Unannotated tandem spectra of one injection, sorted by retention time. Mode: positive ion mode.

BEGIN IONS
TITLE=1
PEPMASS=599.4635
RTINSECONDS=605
339.1828 2
340.1830 3
341.1977 17
342.2003 5
343.2144 19
344.2184 6
345.2301 16
346.2359 3
539.4388 8
540.4400 4
596.4374 28
597.2854 3
597.3295 3
597.3660 2
597.4487 72
599.4633 100
END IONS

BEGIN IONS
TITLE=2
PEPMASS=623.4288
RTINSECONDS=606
367.1796 100
368.1836 24
369.1931 5
393.9627 3
475.9895 3
477.9848 6
540.0045 16
558.0143 5
621.4411 4
623.4362 4
END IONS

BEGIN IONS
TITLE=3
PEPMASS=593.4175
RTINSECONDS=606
112.0831 4
159.0924 3
163.0496 3
274.2375 3
309.2066 4
323.1895 3
337.1675 100
338.1718 22
339.1838 16
341.1974 13
590.4357 8
590.5527 3
591.3696 3
591.4368 12
593.4214 32
END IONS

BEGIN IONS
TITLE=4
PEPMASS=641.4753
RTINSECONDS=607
165.0302 2
221.0976 2
262.2369 2
280.2517 2
325.2005 3
341.2368 11
342.2386 3
355.1776 2
357.2323 24
358.2335 7
361.2256 3
383.2098 3
385.2275 49
386.2305 9
403.2416 4
421.2876 5
500.4807 4
518.4943 4
520.5097 3
579.4357 3
581.4555 7
582.4609 2
583.4747 2
585.4835 3
638.4473 3
638.5411 3
639.4592 16
641.4759 100
END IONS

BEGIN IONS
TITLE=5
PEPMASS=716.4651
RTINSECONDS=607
108.0175 4
184.0528 7
193.0657 2
197.0937 2
325.2649 2
334.2999 3
349.1895 2
352.3078 5
365.1655 3
416.3143 5
424.2423 2
429.2317 2
441.2115 5
449.2616 4
460.2197 32
461.2246 6
462.2112 9
463.2392 3
465.2509 3
497.2757 20
498.2827 5
657.4501 3
713.4720 4
713.5442 9
713.6097 2
714.4277 2
714.4947 11
716.4656 100
END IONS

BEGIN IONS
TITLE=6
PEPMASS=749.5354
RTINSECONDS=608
137.0315 1
177.0677 1
184.0520 10
223.0799 1
233.0633 1
251.0761 6
252.0789 1
269.0871 5
353.2011 1
357.2316 1
431.2516 2
433.2664 6
434.2671 2
465.2581 2
493.2890 21
494.2944 7
575.3565 2
581.4516 1
583.4714 2
584.4360 1
635.3770 1
687.4908 8
688.4906 4
689.5121 8
690.5164 5
746.5439 3
747.5056 19
749.5350 100
END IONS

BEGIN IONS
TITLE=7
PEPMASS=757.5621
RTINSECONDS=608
137.0336 3
184.0540 3
411.2897 1
469.3113 5
471.3253 22
472.3294 6
473.3331 1
498.3101 1
611.4577 1
625.5139 1
626.5221 1
754.5670 3
755.5120 3
755.5804 3
757.5624 100
END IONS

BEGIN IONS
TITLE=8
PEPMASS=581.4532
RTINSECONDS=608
133.0751 3
175.1265 3
307.1926 5
323.1861 21
324.1922 4
325.2031 72
326.2071 15
327.2180 10
578.4445 36
578.5114 4
578.5842 3
579.4389 100
581.4527 86
END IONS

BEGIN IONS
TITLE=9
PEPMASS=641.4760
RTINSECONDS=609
121.0735 5
225.0560 5
262.2428 4
325.2066 10
355.1770 5
356.1778 5
357.2342 8
381.1994 6
382.1978 8
383.2108 16
385.2281 30
386.2288 9
500.4768 9
502.4914 8
518.4893 8
519.4984 5
520.5084 5
576.4930 9
579.4413 12
581.4518 21
582.4592 12
583.4670 12
585.4806 9
638.4528 17
638.5341 15
639.3344 5
639.4569 59
641.4751 100
END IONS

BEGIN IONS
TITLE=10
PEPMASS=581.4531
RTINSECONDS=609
159.0912 4
307.1905 6
323.1872 10
324.1897 4
325.2033 100
326.2075 23
327.2183 12
578.4453 7
578.5049 3
578.5859 4
579.4368 45
581.4517 70
END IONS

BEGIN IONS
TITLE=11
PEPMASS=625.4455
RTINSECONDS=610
367.1792 5
369.1953 100
370.1985 27
371.2056 4
477.9844 4
540.0051 9
622.0280 76
623.0312 18
623.4647 6
625.4449 25
END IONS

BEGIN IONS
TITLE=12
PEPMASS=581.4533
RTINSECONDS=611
307.1917 7
325.2034 100
326.2068 21
327.2132 3
579.4377 10
581.4521 40
END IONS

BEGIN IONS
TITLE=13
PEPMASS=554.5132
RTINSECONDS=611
81.0353 5
95.0528 8
109.0706 6
133.0736 7
147.0937 4
217.1768 4
235.1898 8
252.2171 25
253.2196 4
254.2694 6
266.2702 21
267.2719 5
284.2817 39
285.2872 5
294.2310 4
297.1693 9
299.1859 6
301.2010 9
302.2914 5
488.4806 6
500.4786 5
518.4899 60
519.4948 27
536.5015 100
537.5059 41
538.5100 8
551.6307 13
552.6106 5
END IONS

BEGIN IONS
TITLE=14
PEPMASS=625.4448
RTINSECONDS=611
339.1835 3
367.1794 5
369.1954 46
370.1987 12
371.2095 5
477.9861 6
540.0063 12
622.0285 100
623.0323 24
623.4609 7
625.4500 11
END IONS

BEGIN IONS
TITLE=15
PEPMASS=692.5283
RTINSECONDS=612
84.9936 2
107.0559 2
121.0716 2
137.0320 3
152.0431 2
370.2621 2
374.2972 17
375.2955 4
376.3120 2
434.2593 2
435.2699 3
436.2748 2
438.2970 35
439.2355 3
439.2980 5
440.2989 3
449.2608 26
450.2637 12
558.4828 4
559.4901 2
626.5089 2
627.5093 2
628.5286 26
629.5320 9
630.5372 6
689.5265 16
690.5108 10
692.5270 100
END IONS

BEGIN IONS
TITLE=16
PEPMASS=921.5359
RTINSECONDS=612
565.1925 4
583.2087 5
585.2192 3
593.1931 7
595.1966 3
625.2220 100
626.2232 45
627.2213 37
628.2228 10
642.2292 16
643.2314 58
644.2344 29
645.2287 27
646.2340 9
903.5211 8
904.5257 7
905.5310 4
921.5377 16
END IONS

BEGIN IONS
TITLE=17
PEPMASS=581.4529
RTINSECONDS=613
307.1916 9
323.1872 12
325.2032 100
326.2058 26
327.2138 7
579.4371 94
581.4504 65
END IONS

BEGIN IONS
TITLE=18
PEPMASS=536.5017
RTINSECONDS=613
250.2379 7
256.2491 3
262.2383 100
263.2415 21
280.2504 17
281.2535 4
518.4891 3
END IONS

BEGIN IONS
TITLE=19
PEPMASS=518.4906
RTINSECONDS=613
250.2367 10
256.2483 4
262.2384 100
263.2408 19
280.2505 20
281.2546 4
END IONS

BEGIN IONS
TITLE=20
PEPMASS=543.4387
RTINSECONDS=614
109.0709 5
121.0739 8
133.0756 5
135.0898 9
139.0514 7
149.0713 15
149.1070 5
163.0873 10
165.0676 100
166.0713 14
175.0905 9
177.0694 17
185.1124 7
189.0685 8
189.1066 9
191.0862 19
199.0928 6
203.0878 19
205.1030 25
217.1049 10
231.1200 22
232.1246 5
259.1550 8
269.1758 9
287.1873 21
288.1903 6
541.4235 21
543.4350 12
END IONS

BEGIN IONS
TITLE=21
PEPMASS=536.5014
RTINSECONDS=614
94.0328 3
250.2373 8
256.2484 4
262.2383 100
263.2413 22
280.2501 16
281.2540 4
END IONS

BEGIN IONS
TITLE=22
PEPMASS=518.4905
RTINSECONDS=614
135.0906 3
250.2366 8
256.2500 4
262.2380 100
263.2422 19
280.2501 20
281.2520 6
END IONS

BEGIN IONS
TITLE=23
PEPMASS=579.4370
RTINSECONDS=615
91.0217 2
95.0538 2
119.0566 1
121.0729 2
123.0897 1
133.0732 1
135.0908 1
147.0934 2
149.1118 1
151.0836 1
157.0771 2
159.0931 4
161.1100 2
171.0940 1
199.1313 1
223.0779 1
262.2343 1
307.1888 2
321.1705 8
322.1742 2
323.1871 24
324.1920 5
325.2023 31
326.2045 6
327.2190 3
576.4163 2
577.4226 23
579.4367 100
END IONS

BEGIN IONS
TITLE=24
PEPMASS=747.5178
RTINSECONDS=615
184.0520 4
353.1992 1
431.2492 5
432.2523 1
491.2733 20
492.2762 6
493.2780 1
611.4658 1
687.4974 7
688.5011 4
689.5098 1
744.5491 1
745.5355 1
747.5188 100
END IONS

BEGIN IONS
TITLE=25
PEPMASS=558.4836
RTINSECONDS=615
147.0919 3
301.2021 8
303.2176 100
304.2205 22
555.4372 13
556.4420 9
558.4788 33
END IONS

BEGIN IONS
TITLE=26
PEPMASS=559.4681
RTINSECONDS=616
301.2029 1
303.2177 12
304.2213 2
557.4510 3
559.4678 100
END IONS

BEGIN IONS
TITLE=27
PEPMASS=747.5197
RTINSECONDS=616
137.0340 1
184.0526 12
185.0585 1
209.0626 1
313.2687 1
353.1983 1
431.2491 6
432.2540 2
433.2669 1
465.2552 1
488.2794 1
491.2734 23
492.2767 7
493.2877 2
495.2903 1
497.3005 1
576.4947 1
581.4432 1
685.5031 1
687.4958 8
688.5002 4
689.5062 2
744.0507 2
744.5226 3
745.4650 1
745.5496 2
745.6265 1
747.5189 100
END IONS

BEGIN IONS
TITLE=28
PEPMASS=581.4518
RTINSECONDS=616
107.0556 3
121.0734 4
123.0907 5
133.0738 4
135.0534 3
145.0779 3
147.0914 4
151.0875 5
161.0703 3
161.1089 4
209.0589 3
282.2673 3
321.1706 8
322.1768 7
323.1875 39
324.1898 8
325.2011 38
326.2086 13
327.2217 19
328.2234 4
578.4257 30
578.5931 3
579.3466 3
579.4363 96
579.5848 4
581.4514 100
END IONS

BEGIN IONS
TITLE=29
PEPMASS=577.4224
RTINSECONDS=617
95.0530 5
105.0388 4
107.0558 6
119.0560 5
131.0589 4
133.0737 4
135.0908 3
145.0746 5
155.0598 4
157.0785 6
159.0933 6
169.0807 4
183.0958 6
187.1257 4
197.1116 4
211.1286 5
319.2116 4
321.1713 63
322.1770 17
323.1872 28
324.1898 5
325.2024 13
515.4042 5
574.4512 10
574.5030 4
575.4280 19
575.4595 24
577.4214 100
END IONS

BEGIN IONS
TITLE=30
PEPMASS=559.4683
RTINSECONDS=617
303.2176 13
304.2208 3
557.4531 1
559.4680 100
END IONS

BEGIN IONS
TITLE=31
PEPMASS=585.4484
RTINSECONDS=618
105.0390 2
133.0744 1
147.0925 2
157.0767 1
159.0942 1
169.0779 1
181.0780 4
185.1118 1
195.0937 1
197.1126 1
209.1137 2
251.1632 2
252.1703 1
269.1755 3
279.1611 2
285.2101 3
297.1738 3
299.1875 1
326.2071 2
327.2178 10
328.2194 1
329.1996 3
329.2317 3
529.4309 1
582.4568 10
583.3030 1
583.4646 31
585.4481 100
END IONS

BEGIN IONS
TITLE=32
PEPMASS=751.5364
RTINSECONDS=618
184.0515 1
239.2196 1
243.0673 1
311.2452 1
312.2490 1
313.2622 2
314.2663 1
325.2078 1
465.2582 1
466.2505 1
473.3135 1
475.3192 1
476.3238 1
492.2701 1
495.2883 8
496.2943 2
497.3064 15
498.3082 5
499.3148 2
599.4977 1
600.4996 1
688.5057 1
748.5248 6
749.4110 1
749.5357 7
751.5356 100
END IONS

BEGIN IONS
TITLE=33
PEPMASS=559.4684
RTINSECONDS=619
109.0702 1
121.0726 1
123.0530 1
123.0883 1
131.0566 1
133.0762 1
147.0916 1
149.1064 1
151.0892 1
159.0926 1
161.1091 1
171.0947 1
173.1104 1
181.0632 1
255.1962 1
301.1999 2
302.2328 1
303.2183 17
304.2215 3
305.2309 1
309.2040 1
556.4346 1
557.4139 3
557.4516 5
559.4677 100
END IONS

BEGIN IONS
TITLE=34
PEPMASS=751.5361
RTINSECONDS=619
81.0355 1
184.0537 1
239.2209 2
305.1976 1
311.2500 2
314.2719 1
320.1366 1
325.2009 2
329.1537 1
465.2570 5
466.2568 1
492.2785 1
495.2930 7
496.2838 1
497.3038 18
498.3048 5
581.4544 1
598.4819 1
599.5057 8
600.5046 4
601.5089 2
608.4346 1
619.3489 1
688.4938 1
696.5190 1
748.5220 9
749.5370 14
751.5364 100
END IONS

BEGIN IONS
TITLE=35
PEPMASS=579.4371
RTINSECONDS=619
105.0401 1
107.0537 1
121.0715 1
123.0125 1
131.0575 1
133.0739 1
135.0907 1
145.0745 1
147.0911 1
159.0939 1
161.1092 1
173.0733 1
196.0813 1
199.1294 1
282.2638 1
299.1874 1
321.1697 3
322.1760 1
323.1872 19
324.1918 5
325.2040 10
326.2028 1
327.2200 5
328.2207 1
576.4595 1
576.4969 1
577.4206 12
579.4379 100
END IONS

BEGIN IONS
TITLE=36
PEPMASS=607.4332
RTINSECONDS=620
95.0519 2
107.0552 3
119.0560 3
121.0743 2
133.0758 2
145.0772 2
147.0923 3
151.0875 2
183.0961 2
197.1111 2
199.0924 2
209.1142 1
211.1317 1
225.1444 2
237.0952 1
323.1938 2
325.2057 3
327.2168 2
337.1681 2
348.2158 2
351.1840 20
352.1890 4
353.1996 36
354.2038 5
355.2141 7
604.4667 6
605.4669 8
607.4335 100
END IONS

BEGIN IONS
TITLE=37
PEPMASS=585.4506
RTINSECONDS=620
147.0912 5
279.1618 3
299.1851 4
325.2044 6
326.2060 4
327.2192 22
328.2220 8
329.2350 46
330.2368 10
582.4526 27
583.4677 100
END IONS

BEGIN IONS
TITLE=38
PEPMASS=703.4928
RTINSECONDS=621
299.1868 2
347.2445 1
352.3120 1
393.1952 2
416.3113 1
430.3346 1
447.2458 14
448.2498 5
449.2599 2
555.4368 5
556.4413 2
683.5268 1
701.5330 1
703.4921 100
END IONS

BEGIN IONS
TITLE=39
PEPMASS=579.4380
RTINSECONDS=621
119.0569 1
121.0724 1
123.0524 1
131.0558 1
133.0732 1
145.0757 1
147.0929 1
149.1086 1
159.0932 1
161.0719 1
161.1104 1
175.1256 1
179.0472 1
185.1090 1
211.1283 1
237.0929 1
267.1072 1
321.1741 3
322.1765 1
323.1873 19
324.1912 4
325.2030 9
326.2104 2
327.2170 5
576.4330 4
577.4241 8
579.4370 100
END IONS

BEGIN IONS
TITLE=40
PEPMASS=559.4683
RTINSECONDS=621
91.0212 2
107.0551 3
109.0700 3
119.0586 4
133.0741 5
143.0611 2
145.0745 3
147.0910 2
157.0789 2
159.0928 3
173.1095 3
185.1108 2
186.1190 2
187.1281 2
199.1296 3
211.1320 2
227.1595 2
267.1957 2
289.1634 2
301.1638 4
301.2053 3
303.2177 20
304.2198 4
307.1907 6
501.4264 2
556.4429 5
557.4446 13
559.4672 100
END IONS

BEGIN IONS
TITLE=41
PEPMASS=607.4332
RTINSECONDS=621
107.0532 1
133.0772 1
145.0746 1
147.0936 1
149.0708 1
157.0794 1
161.1119 1
163.0883 1
169.0781 1
171.0959 1
175.1286 1
181.0600 1
199.0906 1
199.1255 1
269.1774 1
281.1766 1
297.1797 1
323.1882 1
325.2061 2
327.2181 1
351.1838 15
352.1896 4
353.2000 9
354.2031 2
355.2139 5
604.5037 4
605.4653 4
607.4331 100
END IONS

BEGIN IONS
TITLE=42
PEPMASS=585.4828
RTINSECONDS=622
299.1870 3
326.2092 3
327.2194 15
328.2228 4
329.2345 100
330.2390 18
331.2442 6
582.4564 13
583.4678 80
585.4827 96
END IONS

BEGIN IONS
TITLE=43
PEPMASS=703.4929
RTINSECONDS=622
171.0184 1
299.1866 3
347.2475 2
393.1972 2
415.3130 1
430.3358 1
447.2462 18
448.2492 7
449.2589 5
450.2642 1
555.4377 6
556.4414 2
701.5318 2
703.4926 100
END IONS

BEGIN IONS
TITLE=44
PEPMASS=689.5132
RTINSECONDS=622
107.0170 1
331.2553 1
343.2161 2
403.2375 3
404.2427 1
433.2664 23
434.2701 6
435.2710 2
436.2802 2
567.4724 1
605.4537 5
606.4573 2
627.4974 5
628.5038 2
629.5175 1
686.4388 2
686.5082 2
687.5191 18
689.5139 100
END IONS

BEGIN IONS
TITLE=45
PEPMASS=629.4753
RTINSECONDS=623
247.1526 4
265.1628 7
266.1646 1
293.1577 1
371.2115 10
372.2184 3
373.2247 2
374.2313 1
375.2363 1
405.2915 5
406.2962 2
489.3501 1
566.4594 1
567.4529 1
611.4627 1
612.4686 1
626.4847 1
626.5338 3
627.4645 6
629.4748 100
END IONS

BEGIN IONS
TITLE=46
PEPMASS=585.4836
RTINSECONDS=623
109.0704 6
151.0511 3
159.0924 4
179.0478 4
185.1121 3
299.1866 5
301.1964 4
325.2032 4
326.2043 5
327.2199 49
328.2213 17
329.2340 62
330.2387 11
558.0141 3
582.4559 24
583.4675 100
585.4827 85
END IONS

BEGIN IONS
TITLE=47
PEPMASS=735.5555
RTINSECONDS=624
315.2186 1
449.2632 3
450.2641 1
451.2772 23
452.2806 7
453.2822 1
599.5005 1
661.4857 1
733.5394 12
735.5560 100
END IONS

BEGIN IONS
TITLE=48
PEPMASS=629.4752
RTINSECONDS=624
247.1506 2
265.1640 8
371.2113 68
372.2140 16
373.2266 9
374.2350 4
405.2909 6
567.4512 2
626.5320 10
627.4614 26
629.4752 100
END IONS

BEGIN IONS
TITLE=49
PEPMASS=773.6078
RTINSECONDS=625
109.0702 9
121.0728 9
127.0833 8
135.0901 15
137.0332 100
147.0911 10
153.1024 13
161.1098 8
175.0541 20
175.1258 17
177.0692 29
184.0514 29
189.0703 30
189.1426 10
191.0874 8
201.1449 8
203.0874 11
217.1045 9
271.1558 22
325.2082 14
393.2713 21
411.2827 55
412.2873 15
449.2609 40
450.2652 12
770.6416 33
771.5729 16
771.6360 24
END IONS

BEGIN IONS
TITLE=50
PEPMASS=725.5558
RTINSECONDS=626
337.2637 1
469.3098 32
470.3138 9
471.3132 2
495.2596 1
593.5110 2
685.4349 1
725.5562 100
END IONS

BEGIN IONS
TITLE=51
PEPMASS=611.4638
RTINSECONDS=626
84.9934 2
105.0384 2
107.0559 1
119.0577 2
123.0884 1
133.0740 2
135.0899 1
147.0926 2
171.0931 1
181.0788 2
183.0946 1
199.1299 2
209.1153 2
252.1652 1
270.1802 1
297.1943 2
327.2167 2
351.1838 16
352.1874 19
353.1972 9
354.1982 2
355.2157 22
356.2202 5
357.2305 5
608.4290 29
609.3377 3
609.4437 27
611.4634 100
END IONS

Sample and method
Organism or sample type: Lobophytum sp.
Mass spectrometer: maXis
Sample: material: soft coral extract
Project: Soft Coral Lobophytum in Sabang Island 2020
